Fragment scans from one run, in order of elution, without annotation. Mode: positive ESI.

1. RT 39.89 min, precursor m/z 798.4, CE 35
#,mass,rel. int. (%)
1,343.2,4
2,456.3,2
3,570.3,3
4,571.4,3
5,597.4,3
6,651.4,4
7,669.4,100
8,698.4,3
9,726.5,3
10,753.5,5
11,763.4,2
12,770.4,29
13,779.5,27
14,780.5,18
15,781.4,12

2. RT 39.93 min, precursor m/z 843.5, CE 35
#,mass,rel. int. (%)
1,243.2,3
2,311.1,3
3,339.2,2
4,341.2,3
5,355.6,5
6,356.2,9
7,357.1,5
8,375.2,7
9,387.3,40
10,388.3,6
11,438.2,4
12,439.2,2
13,441.2,6
14,454.4,5
15,455.5,3
16,456.3,9
17,469.1,16
18,470.3,3
19,485.3,3
20,488.3,5
21,502.3,3
22,555.3,6
23,565.3,2
24,569.2,4
25,583.4,3
26,597.3,13
27,601.4,7
28,668.5,4
29,678.5,18
30,696.4,100
31,715.6,3
32,807.5,3
33,823.9,3
34,824.8,18
35,825.6,22
36,826.7,5

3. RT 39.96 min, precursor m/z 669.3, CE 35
#,mass,rel. int. (%)
1,315.3,3
2,326.4,6
3,327.2,14
4,343.2,30
5,394.3,4
6,440.2,3
7,441.3,3
8,457.4,5
9,458.3,7
10,466.3,21
11,478.4,4
12,483.3,3
13,530.3,4
14,553.3,6
15,554.4,15
16,555.3,3
17,571.4,15
18,581.3,4
19,597.4,100
20,607.3,4
21,609.4,3
22,610.4,4
23,624.4,10
24,625.5,3
25,627.4,6
26,634.3,8
27,635.2,8
28,637.9,4
29,639.4,8
30,641.4,17
31,646.9,7
32,647.7,15
33,650.7,6
34,651.5,20
35,652.4,41
36,660.1,3

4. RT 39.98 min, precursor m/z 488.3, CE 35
#,mass,rel. int. (%)
1,197.1,17
2,225.2,2
3,242.1,100
4,247.1,15
5,256.2,10
6,296.2,4
7,323.2,21
8,324.3,6
9,341.2,81
10,375.2,12
11,384.3,3
12,385.3,2
13,452.3,4
14,453.3,4
15,469.5,3
16,470.4,20
17,471.4,2
18,479.5,3

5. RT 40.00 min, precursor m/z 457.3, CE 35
#,mass,rel. int. (%)
1,187.1,58
2,197.1,5
3,215.1,56
4,225.1,3
5,243.0,18
6,282.2,2
7,310.1,4
8,315.3,3
9,325.5,4
10,326.2,21
11,328.1,4
12,342.7,3
13,343.5,22
14,344.2,82
15,356.2,3
16,357.3,3
17,358.2,3
18,393.2,2
19,411.2,10
20,412.3,11
21,413.2,6
22,421.1,7
23,429.1,70
24,439.1,100
25,440.1,6

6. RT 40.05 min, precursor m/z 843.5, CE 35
#,mass,rel. int. (%)
1,243.1,3
2,311.1,3
3,341.2,3
4,355.4,2
5,356.1,12
6,357.1,5
7,375.3,7
8,387.3,41
9,388.3,6
10,410.2,2
11,438.2,5
12,441.2,7
13,454.4,5
14,455.5,3
15,456.2,10
16,469.2,14
17,484.2,3
18,485.3,4
19,488.4,5
20,502.3,4
21,510.3,3
22,555.3,6
23,556.3,2
24,569.3,3
25,583.5,3
26,584.4,3
27,597.3,14
28,601.4,7
29,668.3,5
30,678.5,18
31,696.4,100
32,715.3,4
33,807.7,3
34,824.6,17
35,825.5,24
36,826.6,5

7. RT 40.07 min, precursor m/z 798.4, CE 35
#,mass,rel. int. (%)
1,343.2,4
2,456.3,2
3,457.2,3
4,552.2,3
5,555.5,3
6,570.3,4
7,571.4,4
8,597.5,3
9,651.5,3
10,669.4,100
11,698.4,4
12,726.5,3
13,753.5,5
14,769.8,5
15,770.5,23
16,779.0,6
17,779.6,31
18,780.5,21
19,781.4,11

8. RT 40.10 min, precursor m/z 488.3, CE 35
#,mass,rel. int. (%)
1,197.1,19
2,225.2,4
3,238.1,2
4,242.1,100
5,247.1,13
6,256.3,10
7,296.2,5
8,323.2,22
9,324.2,6
10,341.3,86
11,375.2,13
12,384.2,3
13,385.2,3
14,452.3,5
15,453.3,6
16,460.3,3
17,469.7,7
18,470.4,16
19,471.2,6
20,479.6,2

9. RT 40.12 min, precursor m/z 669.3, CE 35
#,mass,rel. int. (%)
1,326.3,7
2,327.3,15
3,343.3,32
4,394.3,3
5,457.4,4
6,458.3,7
7,466.2,19
8,478.2,4
9,483.2,3
10,530.3,4
11,553.3,5
12,554.3,15
13,555.2,3
14,571.4,19
15,581.4,3
16,582.4,3
17,597.4,100
18,606.4,3
19,607.4,4
20,609.4,4
21,610.4,3
22,623.6,4
23,624.4,11
24,625.3,4
25,627.3,7
26,633.7,4
27,634.5,6
28,635.3,8
29,638.0,5
30,639.3,12
31,641.4,18
32,646.9,16
33,647.6,6
34,651.3,23
35,652.4,47
36,659.7,4

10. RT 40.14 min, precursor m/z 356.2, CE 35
#,mass,rel. int. (%)
1,129.1,23
2,215.2,2
3,227.0,4
4,243.0,100
5,267.1,2
6,268.1,3
7,284.1,3
8,310.1,2
9,311.1,8
10,313.0,2
11,326.7,2
12,327.3,7
13,328.1,6
14,337.3,6
15,338.1,13

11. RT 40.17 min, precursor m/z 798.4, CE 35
#,mass,rel. int. (%)
1,343.3,4
2,456.3,2
3,457.2,3
4,466.1,2
5,552.3,2
6,555.4,2
7,570.4,4
8,571.5,4
9,597.4,3
10,651.4,4
11,669.4,100
12,698.4,5
13,726.6,3
14,753.5,5
15,762.5,2
16,763.4,2
17,769.8,4
18,770.5,24
19,779.5,35
20,780.5,23
21,781.4,11

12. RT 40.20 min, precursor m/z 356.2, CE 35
#,mass,rel. int. (%)
1,129.0,19
2,215.2,3
3,226.9,4
4,243.0,100
5,267.1,2
6,268.1,4
7,284.0,2
8,310.1,3
9,311.1,8
10,313.0,2
11,327.3,7
12,328.1,5
13,337.4,5
14,338.2,13
15,339.0,2

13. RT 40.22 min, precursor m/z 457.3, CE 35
#,mass,rel. int. (%)
1,187.2,76
2,197.1,10
3,213.3,2
4,215.1,78
5,242.6,4
6,243.2,19
7,254.2,2
8,282.3,3
9,309.5,2
10,310.1,9
11,315.2,3
12,326.1,33
13,328.1,6
14,342.3,2
15,343.7,66
16,344.4,78
17,356.1,5
18,357.1,3
19,358.1,3
20,384.2,3
21,385.3,2
22,392.4,2
23,393.3,4
24,394.2,2
25,410.6,3
26,411.2,13
27,412.2,14
28,413.2,6
29,414.1,3
30,421.1,10
31,429.1,94
32,437.1,2
33,438.7,37
34,439.3,100
35,440.3,10
36,448.0,4

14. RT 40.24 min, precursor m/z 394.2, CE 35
#,mass,rel. int. (%)
1,120.0,35
2,136.1,11
3,138.0,5
4,167.9,3
5,196.0,3
6,204.0,4
7,230.0,22
8,231.1,4
9,237.0,5
10,247.1,91
11,259.1,100
12,263.2,6
13,265.0,2
14,275.2,3
15,280.2,3
16,281.1,3
17,283.2,59
18,288.1,10
19,308.1,2
20,311.2,5
21,323.1,3
22,348.2,3
23,349.1,11
24,350.2,15
25,351.2,12
26,353.0,2
27,358.1,4
28,365.1,4
29,366.2,6
30,375.3,15
31,376.2,22
32,377.2,11
33,385.9,2

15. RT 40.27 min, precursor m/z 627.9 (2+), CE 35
#,mass,rel. int. (%)
1,341.2,9
2,505.1,15
3,506.2,12
4,507.0,19
5,513.1,19
6,514.1,14
7,524.4,8
8,527.7,8
9,533.0,23
10,534.0,64
11,540.2,9
12,542.2,8
13,554.0,11
14,555.2,11
15,564.0,8
16,569.0,17
17,582.1,17
18,583.1,37
19,584.0,27
20,584.9,10
21,590.9,15
22,591.7,13
23,592.9,13
24,595.8,11
25,599.2,23
26,601.3,8
27,603.2,9
28,604.8,16
29,607.1,14
30,609.2,100
31,610.1,76
32,611.0,30
33,612.0,11
34,613.4,10
35,618.3,19
36,619.0,26

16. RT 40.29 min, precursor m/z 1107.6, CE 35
#,mass,rel. int. (%)
1,375.2,2
2,439.1,4
3,471.0,3
4,488.6,4
5,507.4,3
6,552.3,6
7,575.3,2
8,584.1,3
9,601.5,3
10,602.4,9
11,620.2,7
12,688.5,2
13,715.3,23
14,718.6,3
15,733.3,13
16,847.5,2
17,861.4,14
18,862.4,3
19,942.6,27
20,960.5,100
21,1042.7,2
22,1071.0,3
23,1071.7,4
24,1079.7,3
25,1088.9,10
26,1089.7,46
27,1090.9,3

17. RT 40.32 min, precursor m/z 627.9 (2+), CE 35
#,mass,rel. int. (%)
1,403.0,10
2,444.4,11
3,480.3,10
4,489.0,12
5,495.3,14
6,498.7,10
7,504.9,22
8,505.9,11
9,514.6,13
10,526.4,15
11,532.9,46
12,533.8,44
13,551.0,13
14,562.6,20
15,565.6,18
16,567.3,11
17,569.2,18
18,570.1,13
19,581.1,11
20,582.6,16
21,583.4,32
22,584.2,19
23,585.1,11
24,592.4,21
25,596.1,12
26,599.2,24
27,600.0,18
28,601.1,14
29,607.0,15
30,608.9,40
31,609.8,100
32,610.4,53
33,611.2,18
34,618.2,31
35,619.3,10
36,627.9,18

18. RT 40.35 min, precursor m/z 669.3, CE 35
#,mass,rel. int. (%)
1,315.1,5
2,326.2,6
3,327.1,16
4,343.2,34
5,368.3,3
6,394.3,3
7,440.8,3
8,457.3,5
9,458.4,6
10,466.2,19
11,478.3,3
12,530.3,4
13,553.4,5
14,554.4,17
15,555.3,3
16,567.5,3
17,571.5,17
18,597.4,100
19,607.4,6
20,609.4,4
21,610.4,5
22,623.7,3
23,624.3,8
24,625.4,7
25,627.3,7
26,633.8,3
27,634.6,8
28,635.5,5
29,637.7,7
30,639.4,10
31,641.5,16
32,646.9,24
33,650.8,8
34,651.5,22
35,652.4,38
36,659.9,4

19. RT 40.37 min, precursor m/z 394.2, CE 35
#,mass,rel. int. (%)
1,120.1,30
2,136.1,9
3,138.0,4
4,168.0,2
5,196.0,3
6,204.1,4
7,230.1,22
8,231.0,4
9,237.1,5
10,247.1,77
11,259.1,100
12,263.1,6
13,275.1,4
14,280.1,3
15,283.1,57
16,288.2,6
17,293.2,2
18,311.2,4
19,323.3,4
20,348.3,3
21,349.2,9
22,350.2,14
23,351.2,13
24,358.1,4
25,365.1,3
26,366.2,7
27,375.2,9
28,376.1,28
29,377.2,12
30,385.7,3

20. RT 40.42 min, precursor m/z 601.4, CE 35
#,mass,rel. int. (%)
1,355.2,15
2,369.2,4
3,375.2,21
4,387.3,34
5,436.3,15
6,454.4,100
7,472.3,3
8,488.3,3
9,555.5,2
10,557.4,3
11,565.0,2
12,565.6,2
13,573.1,2
14,582.4,9
15,583.3,31
16,584.3,8
17,591.8,6
18,592.7,3

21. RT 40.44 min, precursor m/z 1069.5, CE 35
#,mass,rel. int. (%)
1,669.3,38
2,727.4,3
3,780.4,3
4,798.5,5
5,866.6,2
6,940.5,7
7,953.7,3
8,954.7,6
9,970.6,2
10,979.9,3
11,980.6,7
12,981.8,2
13,997.6,20
14,998.5,13
15,1007.6,3
16,1011.5,3
17,1023.7,7
18,1025.5,78
19,1034.4,4
20,1038.7,2
21,1039.5,4
22,1041.5,100
23,1051.1,22
24,1051.7,49
25,1052.6,14

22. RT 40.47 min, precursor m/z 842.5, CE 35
#,mass,rel. int. (%)
1,243.1,3
2,311.2,3
3,339.2,3
4,355.2,3
5,356.1,12
6,357.1,3
7,375.3,7
8,387.3,34
9,388.4,5
10,438.2,4
11,440.7,3
12,441.4,5
13,454.3,5
14,455.4,3
15,456.2,8
16,469.3,14
17,485.3,4
18,488.3,4
19,502.3,3
20,510.3,2
21,555.3,6
22,565.5,2
23,569.3,3
24,583.4,2
25,584.4,3
26,597.4,10
27,601.4,7
28,668.3,6
29,678.5,14
30,696.5,100
31,715.3,4
32,807.0,2
33,807.6,2
34,824.5,16
35,825.5,29
36,826.6,8

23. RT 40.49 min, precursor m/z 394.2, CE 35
#,mass,rel. int. (%)
1,120.1,33
2,136.1,10
3,138.1,4
4,168.1,2
5,204.2,4
6,230.1,22
7,231.1,4
8,237.2,4
9,247.0,87
10,259.1,100
11,263.1,8
12,265.3,3
13,275.0,4
14,280.1,3
15,281.1,2
16,283.1,62
17,288.2,6
18,293.3,3
19,308.1,3
20,310.9,6
21,323.3,3
22,348.3,2
23,349.2,10
24,350.2,16
25,351.2,12
26,358.1,5
27,365.3,5
28,366.2,5
29,375.2,10
30,376.1,30
31,377.1,11
32,385.5,4

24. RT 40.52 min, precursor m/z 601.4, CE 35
#,mass,rel. int. (%)
1,355.2,14
2,369.2,4
3,375.2,17
4,387.3,30
5,436.3,15
6,454.3,100
7,472.3,4
8,488.2,3
9,506.9,2
10,556.3,2
11,557.2,3
12,565.1,4
13,573.3,2
14,581.0,3
15,583.2,39
16,584.4,5
17,591.7,6
18,592.5,5

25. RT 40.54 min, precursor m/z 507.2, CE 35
#,mass,rel. int. (%)
1,187.1,6
2,192.1,3
3,215.0,6
4,243.0,21
5,247.0,8
6,261.1,3
7,265.2,10
8,275.1,4
9,283.1,4
10,293.2,6
11,311.2,8
12,316.3,5
13,328.1,3
14,332.2,5
15,344.3,14
16,360.1,42
17,365.0,12
18,370.1,5
19,376.0,13
20,377.3,5
21,378.1,7
22,394.2,84
23,443.4,4
24,444.1,7
25,461.1,13
26,462.2,10
27,463.1,10
28,471.1,8
29,478.2,8
30,479.2,84
31,488.5,12
32,489.2,100
33,490.1,9
34,497.7,5
35,498.3,4
36,506.9,3

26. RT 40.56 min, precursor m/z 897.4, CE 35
#,mass,rel. int. (%)
1,651.4,2
2,669.3,35
3,770.3,3
4,782.8,2
5,798.3,100
6,861.5,3
7,869.5,35
8,878.5,5
9,879.4,10
10,880.5,4

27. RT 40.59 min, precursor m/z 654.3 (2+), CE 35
#,mass,rel. int. (%)
1,387.2,68
2,388.5,10
3,450.2,11
4,532.2,8
5,540.3,9
6,544.7,8
7,549.8,7
8,559.9,13
9,561.1,13
10,571.3,10
11,579.7,7
12,581.4,8
13,589.3,17
14,610.1,13
15,611.0,9
16,614.0,10
17,617.7,13
18,618.7,10
19,623.5,13
20,624.3,9
21,625.3,8
22,631.6,100
23,634.2,11
24,635.2,27
25,636.0,54
26,636.9,26
27,639.1,7
28,644.9,27
29,645.8,8
30,847.5,8
31,875.4,8
32,919.6,89
33,920.6,55
34,1018.5,9
35,1131.6,12
36,1132.6,20

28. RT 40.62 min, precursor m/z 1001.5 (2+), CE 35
#,mass,rel. int. (%)
1,594.5,12
2,685.3,13
3,702.4,13
4,707.5,12
5,758.5,44
6,759.6,10
7,773.1,20
8,798.2,14
9,829.5,82
10,837.2,26
11,845.5,32
12,883.6,34
13,884.6,11
14,886.8,10
15,932.5,100
16,933.6,17
17,935.3,27
18,943.2,26
19,944.1,89
20,944.8,16
21,954.5,14
22,955.5,19
23,956.5,41
24,970.0,11
25,982.6,95
26,983.6,62
27,984.2,23
28,986.5,10
29,1045.6,94
30,1046.7,16
31,1070.6,26
32,1157.5,12
33,1187.8,84
34,1202.8,17
35,1300.8,24
36,1414.0,17

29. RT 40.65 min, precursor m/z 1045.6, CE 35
#,mass,rel. int. (%)
1,391.2,4
2,408.2,3
3,489.3,3
4,504.1,3
5,521.3,6
6,539.4,5
7,566.2,4
8,590.4,4
9,616.4,3
10,634.3,5
11,652.2,5
12,698.4,4
13,741.4,7
14,757.9,3
15,758.5,17
16,810.5,3
17,827.5,6
18,828.5,6
19,845.6,6
20,980.8,5
21,981.7,5
22,983.6,7
23,985.7,3
24,992.4,3
25,997.6,10
26,1001.0,7
27,1001.7,27
28,1003.6,3
29,1009.5,13
30,1010.6,12
31,1011.7,5
32,1015.1,10
33,1015.8,27
34,1026.8,24
35,1027.6,100
36,1028.6,37

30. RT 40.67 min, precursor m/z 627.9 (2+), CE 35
#,mass,rel. int. (%)
1,212.3,6
2,358.0,6
3,485.7,6
4,496.6,7
5,505.0,7
6,506.9,11
7,512.1,8
8,513.2,8
9,514.4,64
10,515.7,8
11,526.9,6
12,530.3,6
13,533.0,14
14,534.1,24
15,538.4,11
16,542.2,7
17,544.2,6
18,546.3,7
19,549.1,13
20,553.6,6
21,554.3,6
22,562.5,11
23,582.2,9
24,583.2,20
25,584.3,13
26,591.2,8
27,592.3,7
28,593.6,7
29,595.0,7
30,599.5,59
31,608.4,12
32,609.2,38
33,610.2,100
34,618.3,14
35,619.3,9
36,627.7,13

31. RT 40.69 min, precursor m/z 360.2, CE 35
#,mass,rel. int. (%)
1,158.1,2
2,175.2,4
3,212.1,20
4,213.1,5
5,229.0,9
6,230.1,5
7,231.1,3
8,245.0,5
9,247.0,100
10,262.3,3
11,272.2,3
12,280.4,3
13,297.1,3
14,298.2,5
15,313.3,2
16,314.4,12
17,315.1,43
18,316.1,11
19,317.1,5
20,323.4,2
21,324.2,4
22,325.2,3
23,331.3,7
24,332.2,28
25,339.8,2
26,341.2,25
27,342.1,50
28,343.1,12
29,350.6,2
30,351.5,3

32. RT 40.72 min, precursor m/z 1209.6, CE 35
#,mass,rel. int. (%)
1,701.4,3
2,727.2,3
3,745.5,4
4,823.4,3
5,882.5,2
6,937.5,3
7,953.4,2
8,983.4,2
9,1078.5,4
10,1096.7,6
11,1108.5,7
12,1145.9,2
13,1147.2,5
14,1148.0,5
15,1148.7,5
16,1156.6,2
17,1163.6,4
18,1164.9,12
19,1165.6,48
20,1173.1,2
21,1173.7,8
22,1174.6,12
23,1175.5,4
24,1177.2,2
25,1181.6,17
26,1191.5,100
27,1192.6,43

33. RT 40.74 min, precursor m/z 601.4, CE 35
#,mass,rel. int. (%)
1,355.2,17
2,369.3,3
3,371.3,2
4,375.3,22
5,387.3,34
6,426.4,2
7,436.4,14
8,454.3,100
9,472.3,3
10,487.1,2
11,488.4,2
12,506.9,2
13,556.6,5
14,557.6,4
15,565.3,5
16,566.3,3
17,579.2,4
18,581.1,2
19,582.2,5
20,583.3,51
21,584.5,5
22,586.5,3
23,591.8,6
24,592.7,13

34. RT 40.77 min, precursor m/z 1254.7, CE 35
#,mass,rel. int. (%)
1,439.0,2
2,552.2,3
3,586.2,4
4,620.2,3
5,636.3,4
6,654.4,2
7,699.3,6
8,722.4,2
9,731.4,2
10,749.3,16
11,767.5,9
12,835.4,3
13,844.4,3
14,861.9,2
15,862.5,16
16,880.4,12
17,1008.5,9
18,1079.5,3
19,1089.6,23
20,1107.6,100
21,1236.7,6

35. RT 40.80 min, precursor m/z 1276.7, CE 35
#,mass,rel. int. (%)
1,448.4,3
2,623.5,22
3,648.4,6
4,676.4,14
5,865.5,5
6,874.6,6
7,919.6,5
8,920.7,3
9,948.6,2
10,966.6,6
11,986.4,4
12,1012.6,2
13,1014.7,4
14,1030.0,8
15,1030.7,64
16,1048.5,5
17,1057.8,5
18,1067.6,2
19,1081.5,3
20,1082.2,3
21,1083.7,3
22,1085.6,5
23,1101.6,100
24,1103.6,5
25,1111.7,17
26,1129.6,35
27,1147.7,73
28,1178.8,5
29,1214.6,8
30,1230.8,4
31,1232.1,6
32,1232.8,37
33,1240.7,4
34,1241.7,4
35,1258.1,14
36,1258.8,50

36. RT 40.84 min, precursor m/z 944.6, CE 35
#,mass,rel. int. (%)
1,344.1,4
2,375.2,5
3,439.1,7
4,457.3,10
5,488.5,3
6,525.3,2
7,542.4,4
8,552.3,17
9,555.4,2
10,570.2,17
11,583.5,2
12,601.3,3
13,698.3,9
14,761.5,2
15,769.5,3
16,779.5,26
17,797.5,100
18,829.8,6
19,923.4,7
20,926.0,6
21,926.7,7
22,932.6,3

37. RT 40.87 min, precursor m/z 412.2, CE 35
#,mass,rel. int. (%)
1,136.0,12
2,265.1,100
3,277.1,98
4,283.1,5
5,311.1,14
6,365.1,4
7,366.2,4
8,367.1,5
9,368.2,8
10,369.2,2
11,384.2,4
12,393.4,7
13,394.1,10
14,395.1,6

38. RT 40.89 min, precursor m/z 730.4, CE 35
#,mass,rel. int. (%)
1,242.1,9
2,243.1,3
3,338.0,2
4,356.0,9
5,375.3,12
6,466.3,5
7,483.7,3
8,484.4,18
9,488.4,11
10,547.3,8
11,555.5,4
12,565.4,70
13,583.4,70
14,601.4,3
15,686.1,2
16,687.1,2
17,693.7,2
18,694.5,4
19,707.7,5
20,711.9,31
21,712.5,100
22,713.5,4
23,720.9,4
24,721.7,7

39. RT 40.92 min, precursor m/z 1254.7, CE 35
#,mass,rel. int. (%)
1,507.1,2
2,552.3,3
3,586.3,3
4,620.2,2
5,636.4,4
6,654.3,2
7,699.4,5
8,722.3,3
9,731.4,2
10,749.3,15
11,767.3,11
12,835.4,2
13,861.8,2
14,862.4,16
15,880.4,12
16,1008.5,9
17,1079.8,2
18,1089.6,25
19,1107.6,100
20,1236.6,8

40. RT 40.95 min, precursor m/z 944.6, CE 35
#,mass,rel. int. (%)
1,344.2,3
2,375.2,5
3,439.2,8
4,457.2,10
5,488.4,4
6,542.4,4
7,552.4,13
8,555.5,2
9,570.2,17
10,601.5,3
11,698.3,10
12,730.3,2
13,769.6,3
14,779.5,27
15,797.5,100
16,829.7,6
17,923.5,8
18,925.7,4
19,926.6,9
20,932.6,3

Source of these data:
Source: Homo sapiens
Acquired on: Thermo LTQ XL
Material: sweat
Method: gel loaded with 175ug_Peptide
Fraction: gel slice 6
Treatment: exercise on treadmill
Run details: chromatography: Reversed phase; Easy-Spray PepMap 50µm x 150µm, 100Å, 2µm
Title: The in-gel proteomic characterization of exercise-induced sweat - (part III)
